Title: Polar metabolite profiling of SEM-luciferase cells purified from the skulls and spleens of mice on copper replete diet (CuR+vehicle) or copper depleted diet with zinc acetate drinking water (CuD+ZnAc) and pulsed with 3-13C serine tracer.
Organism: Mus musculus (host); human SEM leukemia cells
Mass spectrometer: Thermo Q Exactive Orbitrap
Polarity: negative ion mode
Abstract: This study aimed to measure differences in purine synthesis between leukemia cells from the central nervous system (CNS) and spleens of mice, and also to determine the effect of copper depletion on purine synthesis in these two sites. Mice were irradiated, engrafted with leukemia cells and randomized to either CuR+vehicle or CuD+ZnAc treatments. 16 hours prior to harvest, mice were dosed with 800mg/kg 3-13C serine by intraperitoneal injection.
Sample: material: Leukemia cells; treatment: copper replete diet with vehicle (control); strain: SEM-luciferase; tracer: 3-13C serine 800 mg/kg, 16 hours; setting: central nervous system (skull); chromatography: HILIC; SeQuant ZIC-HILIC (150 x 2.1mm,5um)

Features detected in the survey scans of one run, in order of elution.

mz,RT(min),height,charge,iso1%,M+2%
383.058,2.43,7.6e5,-,-,-
159.103,2.43,7.6e5,-,-,-
173.018,2.43,6.9e5,-,-,-
446.941,2.43,5.5e5,-,-,-
165.067,2.43,4.6e5,-,-,-
111.020,2.43,4.3e5,-,-,-
220.066,2.43,4.1e5,-,-,-
108.022,2.43,3.8e5,-,-,-
341.197,2.43,3.7e5,-,-,-
262.975,2.43,3.0e5,-,-,-
806.594,2.43,2.4e5,-,-,-
101.061,2.45,1.4e6,-,-,-
148.999,2.45,4.9e5,-,-,-
150.998,2.45,4.5e5,-,-,-
123.902,2.45,4.4e5,-,-,-
222.015,2.45,4.1e5,-,-,-
828.581,2.45,4.0e5,-,-,-
723.522,2.45,3.9e5,-,-,-
101.036,2.45,3.6e5,-,-,-
210.024,2.45,3.5e5,-,-,-
316.012,2.45,3.4e5,-,-,-
299.260,2.45,2.7e5,-,-,-
163.982,2.45,2.6e5,-,-,-
850.616,2.45,2.4e5,-,-,-
342.168,2.45,2.3e5,-,-,-
135.030,2.47,1.1e6,-,-,-
188.094,2.47,9.2e5,-,-,-
178.052,2.47,9.0e5,-,-,-
151.041,2.47,7.2e5,-,-,-
191.058,2.47,6.3e5,-,-,-
751.554,2.47,6.3e5,-,-,-
193.016,2.47,4.7e5,-,-,-
211.098,2.47,4.5e5,-,-,-
192.051,2.47,3.7e5,-,-,-
116.014,2.47,3.6e5,-,-,-
95.986,2.47,3.1e5,-,-,-
172.992,2.47,3.0e5,-,-,-
215.130,2.47,2.9e5,-,-,-
133.017,2.49,6.2e5,-,-,-
178.927,2.49,5.5e5,-,-,-
310.004,2.49,4.1e5,-,-,-
229.145,2.49,3.6e5,-,-,-
277.146,2.49,2.6e5,-,-,-
275.105,2.49,2.5e5,-,-,-
126.012,2.51,3.1e6,1,11,28
261.938,2.51,2.5e6,-,-,-
378.983,2.51,4.9e5,-,-,-
455.973,2.51,3.5e5,-,-,-
144.976,2.51,3.4e5,-,-,-
854.599,2.51,3.3e5,-,-,-
761.552,2.51,2.9e5,-,-,-
217.043,2.51,2.7e5,-,-,-
115.040,2.53,1.5e6,-,-,-
105.022,2.53,1.0e6,-,-,-
847.007,2.53,7.5e5,1,53,-
415.009,2.53,5.5e5,-,-,-
413.944,2.53,5.5e5,-,-,-
223.981,2.53,5.1e5,-,-,-
71.890,2.53,5.1e5,-,-,-
422.974,2.53,4.9e5,-,-,-
237.078,2.53,3.0e5,-,-,-
221.003,2.53,2.8e5,-,-,-
235.122,2.53,2.7e5,-,-,-
303.234,2.53,2.3e5,-,-,-
179.992,2.54,1.5e6,-,-,-
121.984,2.54,8.3e5,-,-,-
173.002,2.54,7.0e5,-,-,-
158.083,2.54,6.1e5,-,-,-
420.035,2.54,4.9e5,-,-,-
165.989,2.54,4.1e5,-,-,-
164.982,2.54,3.3e5,-,-,-
85.030,2.54,2.6e5,-,-,-
150.990,2.56,3.6e6,-,-,-
91.022,2.56,1.7e6,-,-,-
179.001,2.56,1.6e6,-,-,-
178.982,2.56,7.3e5,-,-,-
149.001,2.56,5.7e5,-,-,-
498.291,2.56,4.3e5,-,-,-
196.007,2.56,3.9e5,-,-,-
384.964,2.56,3.1e5,-,-,-
752.561,2.56,2.1e5,-,-,-
186.114,2.58,8.7e5,-,-,-
548.968,2.58,5.5e5,-,-,-
127.077,2.58,4.1e5,-,-,-
193.017,2.58,3.9e5,-,-,-
113.025,2.60,3.7e5,-,-,-
349.979,2.60,3.3e5,-,-,-
421.229,2.60,2.9e5,-,-,-
200.003,2.62,6.1e5,-,-,-
368.967,2.62,5.6e5,-,-,-
399.944,2.62,4.4e5,-,-,-
178.929,2.62,4.3e5,-,-,-
132.930,2.62,3.8e5,-,-,-
194.008,2.62,3.3e5,-,-,-
397.949,2.64,2.8e6,-,-,-
151.998,2.64,7.9e5,-,-,-
137.036,2.64,6.2e5,-,-,-
244.946,2.64,5.1e5,-,-,-
130.018,2.64,4.3e5,-,-,-
115.004,2.64,4.1e5,-,-,-
306.967,2.64,3.7e5,-,-,-
83.014,2.66,2.7e6,-,-,-
179.057,2.66,5.8e5,-,-,-
133.995,2.66,5.6e5,-,-,-
448.309,2.66,3.0e5,-,-,-
88.004,2.66,2.6e5,-,-,-
163.986,2.68,4.8e5,-,-,-
288.110,2.68,4.6e5,-,-,-
170.010,2.68,4.3e5,-,-,-
139.939,2.68,3.9e5,-,-,-
533.994,2.68,3.3e5,-,-,-
151.001,2.70,3.8e5,-,-,-
142.051,2.70,3.4e5,-,-,-
179.001,2.72,1.4e6,-,-,-
442.934,2.72,1.4e6,-,-,-
449.971,2.72,1.2e6,-,-,-
414.921,2.72,1.1e6,-,-,-
165.997,2.72,1.0e6,-,-,-
194.006,2.72,4.3e5,-,-,-
480.893,2.72,3.7e5,-,-,-
120.009,2.74,1.8e6,-,-,-
178.985,2.74,1.7e6,-,-,-
179.977,2.74,6.3e5,-,-,-
118.030,2.74,4.8e5,-,-,-
200.966,2.74,4.7e5,-,-,-
153.975,2.74,4.0e5,-,-,-
139.990,2.76,2.5e6,-,-,-
202.109,2.76,1.5e6,-,-,-
91.717,2.76,6.6e5,-,-,-
151.964,2.77,4.0e6,-,-,-
216.934,2.77,1.1e6,-,-,-
392.987,2.77,8.0e5,-,-,-
849.611,2.77,7.7e5,-,-,-
488.913,2.77,6.4e5,-,-,-
137.998,2.77,6.3e5,-,-,-
261.997,2.77,4.2e5,-,-,-
117.056,2.79,1.8e6,-,-,-
287.998,2.79,1.5e6,-,-,-
178.986,2.79,1.4e6,-,-,-
122.003,2.79,9.4e5,-,-,-
221.023,2.79,8.1e5,-,-,-
462.902,2.79,6.8e5,-,-,-
219.969,2.79,5.1e5,-,-,-
183.067,2.81,1.3e6,-,-,-
276.981,2.81,8.3e5,-,-,-
84.992,2.81,6.1e5,-,-,-
138.002,2.81,4.9e5,-,-,-
183.013,2.81,4.7e5,-,-,-
85.005,2.83,1.3e6,-,-,-
137.979,2.83,1.2e6,-,-,-
162.993,2.83,8.0e5,-,-,-
261.959,2.85,3.4e6,-,-,-
150.986,2.85,2.9e6,-,-,-
100.953,2.85,6.6e5,-,-,-
260.924,2.87,3.2e6,-,-,-
854.889,2.87,3.1e6,1,39,-
384.944,2.87,2.5e6,-,-,-
96.999,2.87,1.3e6,-,-,-
167.959,2.87,9.5e5,-,-,-
84.000,2.87,8.1e5,-,-,-
167.989,2.89,4.3e6,-,-,-
448.921,2.89,4.2e6,-,-,-
113.961,2.89,4.2e6,-,-,-
141.956,2.89,4.1e6,-,-,-
95.014,2.89,3.9e6,-,-,-
185.961,2.89,3.0e6,1,19,32
430.930,2.89,2.1e6,-,-,-
168.967,2.89,2.0e6,-,-,-
143.959,2.89,1.4e6,-,-,-
293.953,2.89,1.3e6,-,-,-
308.960,2.89,1.0e6,-,-,-
106.736,2.89,8.5e5,-,-,-
127.968,2.89,8.0e5,-,-,-
128.964,2.91,3.8e6,-,-,-
199.949,2.91,2.4e6,-,-,-
187.949,2.91,2.4e6,-,-,-
426.915,2.91,1.9e6,-,-,-
109.987,2.91,1.4e6,-,-,-
110.987,2.91,1.3e6,-,-,-
824.913,2.93,4.2e6,-,-,-
97.983,2.93,1.7e6,-,-,-
130.932,2.93,9.1e5,-,-,-
618.958,2.95,4.0e6,-,-,-
383.952,2.95,3.7e6,-,-,-
139.982,2.95,2.1e6,-,-,-
127.972,2.95,2.1e6,-,-,-
258.096,2.95,2.1e6,-,-,-
79.019,2.95,1.9e6,-,-,-
231.955,2.95,1.3e6,-,-,-
125.978,2.95,1.2e6,-,-,-
343.968,2.95,1.1e6,-,-,-
107.014,2.97,1.3e6,-,-,-
138.969,2.98,4.2e6,-,-,-
412.957,2.98,2.2e6,-,-,-
80.981,2.98,2.0e6,-,-,-
302.968,2.98,1.8e6,-,-,-
721.161,2.98,1.1e6,-,-,-
259.964,3.00,2.3e6,-,-,-
155.963,3.00,1.9e6,-,-,-
92.014,3.02,4.1e6,-,-,-
